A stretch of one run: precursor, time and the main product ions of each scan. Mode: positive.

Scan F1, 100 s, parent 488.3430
**MAIN PEAKS** 303.3192, 218.8830, 218.8561, 74.0970
**OTHER PEAKS** 344.4274, 224.0393, 211.8528, 140.9030, 115.9309

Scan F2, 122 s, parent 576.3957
**MAIN PEAKS** 74.0970, 57.0705
**OTHER PEAKS** 519.1155, 436.2912, 303.3328, 89.0602

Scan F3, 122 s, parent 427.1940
**MAIN PEAKS** 427.1932, 219.0844, 185.0781
**OTHER PEAKS** 303.3321, 272.9502

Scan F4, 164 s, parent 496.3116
**MAIN PEAKS** 219.0392, 74.0969, 57.0705
**OTHER PEAKS** 303.3393, 219.0650, 206.0546, 69.0759, 63.0470

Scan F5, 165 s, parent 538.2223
**MAIN PEAKS** 315.0882, 297.0782, 271.0625, 257.0463
**OTHER PEAKS** 377.8386, 338.1083, 315.1202, 303.3225, 279.0689, 128.9639, 55.9350

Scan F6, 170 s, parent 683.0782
**MAIN PEAKS** 342.0425, 300.0321, 283.0056
**OTHER PEAKS** 324.0327, 314.0478, 297.0204, 286.0530, 269.0678, 269.0271, 255.0107, 165.0242, 164.0163

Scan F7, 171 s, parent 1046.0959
**MAIN PEAKS** 364.0250, 303.3335, 219.0745
**OTHER PEAKS** 784.6395, 783.6765, 712.3521, 342.0432, 320.9240, 279.1909, 265.3126, 134.1684, 92.0609

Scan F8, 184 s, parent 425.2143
**MAIN PEAKS** 393.1867, 375.1755, 361.1618, 293.1350, 263.1243, 251.1239, 223.1297, 219.0564, 219.0303, 209.0782, 191.0677, 151.0727
**OTHER PEAKS** 425.2111, 391.2094, 352.1127, 303.3133, 277.1409, 233.1151, 224.1823, 208.1070, 207.1360, 193.0823, 181.0835, 149.0572, 125.0206

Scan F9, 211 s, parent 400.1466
**MAIN PEAKS** 286.0788, 285.0755, 271.0553
**OTHER PEAKS** 270.0518, 254.0525, 253.0501, 226.0580, 225.0543, 219.0261, 137.0229, 116.0788, 115.0754, 98.0684, 97.0652, 73.0653, 70.0738, 69.0705

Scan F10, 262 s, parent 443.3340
**MAIN PEAKS** 443.3337, 218.9944, 218.9684
**OTHER PEAKS** 399.0243, 338.8881, 303.3442, 132.1041, 96.0009

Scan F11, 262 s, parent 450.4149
**MAIN PEAKS** 218.8330, 218.8074, 74.0969, 57.0706
**OTHER PEAKS** 403.3974, 303.3264, 110.9856, 108.8701

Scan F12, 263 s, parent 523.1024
**MAIN PEAKS** 523.1017, 505.0874, 373.0689, 357.0755, 303.3208, 137.0230
**OTHER PEAKS** 485.0002, 463.0872, 426.4427, 387.0856, 371.0876, 252.3059, 153.0177

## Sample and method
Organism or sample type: Streptomyces sp.
Instrument: Q Exactive HF
Study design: Non-targeted metabolomics of extracts from Streptomyces isolates, intended for natural product discovery in a teaching class. Extracts of several isolates are compared with a media blank and a QC mix.
Sample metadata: method: high mass range acquisition
Dataset: Tuebingen Natural Product discover Class
